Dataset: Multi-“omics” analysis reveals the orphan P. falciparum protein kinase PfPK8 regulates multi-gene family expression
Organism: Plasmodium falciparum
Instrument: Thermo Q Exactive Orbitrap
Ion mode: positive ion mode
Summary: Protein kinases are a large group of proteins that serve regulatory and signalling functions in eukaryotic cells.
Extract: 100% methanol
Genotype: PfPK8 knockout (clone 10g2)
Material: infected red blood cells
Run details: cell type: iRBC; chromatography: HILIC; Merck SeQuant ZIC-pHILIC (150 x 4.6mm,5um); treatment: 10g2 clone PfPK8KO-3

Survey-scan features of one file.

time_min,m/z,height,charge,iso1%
4.47,220.154,6.5e5,-,-
4.49,705.443,1.4e6,-,-
4.49,627.498,1.4e6,-,-
4.49,757.975,1.3e6,-,-
4.49,614.289,1.2e6,-,-
4.49,729.577,1.2e6,-,-
4.49,624.304,1.2e6,-,-
4.49,663.320,1.1e6,-,-
4.49,709.890,1.0e6,-,-
4.49,640.223,9.9e5,-,-
4.49,618.693,9.8e5,-,-
4.49,779.986,9.1e5,-,-
4.49,707.247,8.8e5,-,-
4.49,653.538,8.0e5,-,-
4.49,144.982,7.4e5,-,-
4.49,789.542,4.5e5,-,-
4.50,648.227,1.4e6,-,-
4.50,761.441,1.4e6,-,-
4.50,636.220,1.3e6,-,-
4.50,656.639,1.3e6,-,-
4.50,623.094,1.2e6,-,-
4.50,685.331,1.1e6,-,-
4.50,631.955,1.1e6,-,-
4.50,684.730,1.0e6,-,-
4.50,746.967,7.5e5,-,-
4.50,1205.320,3.9e5,-,-
4.52,610.088,1.4e6,-,-
4.52,690.880,1.2e6,-,-
4.52,735.018,1.1e6,-,-
4.52,675.925,1.1e6,-,-
4.52,744.471,9.8e5,-,-
4.52,1128.315,7.9e5,-,-
4.52,621.896,6.9e5,-,-
4.52,785.648,4.3e5,-,-
4.53,724.787,1.2e6,-,-
4.53,652.232,1.0e6,-,-
4.53,645.708,9.7e5,-,-
4.53,631.844,9.3e5,-,-
4.53,689.558,8.0e5,-,-
4.53,1054.296,7.2e5,-,-
4.53,768.704,6.3e5,-,-
4.55,702.545,1.2e6,-,-
4.55,653.412,9.8e5,-,-
4.55,708.544,9.7e5,-,-
4.56,710.225,1.4e6,-,-
4.56,698.140,8.6e5,-,-
4.56,755.542,8.1e5,-,-
4.56,660.555,7.5e5,-,-
4.56,614.164,3.5e5,-,-
4.58,785.496,1.0e6,-,-
4.58,653.813,8.8e5,-,-
4.58,984.264,6.4e5,-,-
4.59,684.833,1.4e6,-,-
4.59,660.418,1.3e6,-,-
4.59,644.589,1.2e6,-,-
4.59,667.726,1.1e6,-,-
4.59,86.952,8.8e5,-,-
4.61,731.603,1.5e6,-,-
4.61,619.094,1.5e6,-,-
4.61,802.630,1.3e6,-,-
4.61,620.210,8.9e5,-,-
4.61,747.093,8.7e5,-,-
4.61,1129.315,7.3e5,-,-
4.61,429.375,7.3e5,-,-
4.62,644.500,1.0e6,-,-
4.62,86.066,9.8e5,-,-
4.62,749.248,8.1e5,-,-
4.62,122.096,3.5e5,-,-
4.64,626.841,1.5e6,-,-
4.64,676.028,1.4e6,-,-
4.64,680.985,1.3e6,-,-
4.64,616.947,7.7e5,-,-
4.64,276.727,3.9e5,-,-
4.66,698.242,9.3e5,-,-
4.67,618.791,1.3e6,-,-
4.67,705.222,1.1e6,-,-
4.67,644.408,9.3e5,-,-
4.67,640.224,8.0e5,-,-
4.67,729.580,7.5e5,-,-
4.67,248.149,6.7e5,-,-
4.69,189.112,1.5e6,-,-
4.69,646.743,1.3e6,-,-
4.69,279.159,8.1e5,-,-
4.69,226.180,7.5e5,-,-
4.69,759.644,3.6e5,-,-
4.69,206.138,3.1e5,-,-
4.70,632.101,1.5e6,-,-
4.70,636.702,1.3e6,-,-
4.70,520.339,7.8e5,-,-
4.70,822.602,6.6e5,-,-
4.70,635.543,6.3e5,-,-
4.70,171.101,5.3e5,-,-
4.70,1202.332,5.2e5,-,-
4.70,217.107,4.1e5,-,-
4.70,614.164,3.7e5,-,-
4.70,655.969,3.6e5,-,-
4.70,86.727,2.7e5,-,-
4.72,636.600,1.0e6,-,-
4.73,641.851,7.8e5,-,-
4.73,510.392,7.1e5,-,-
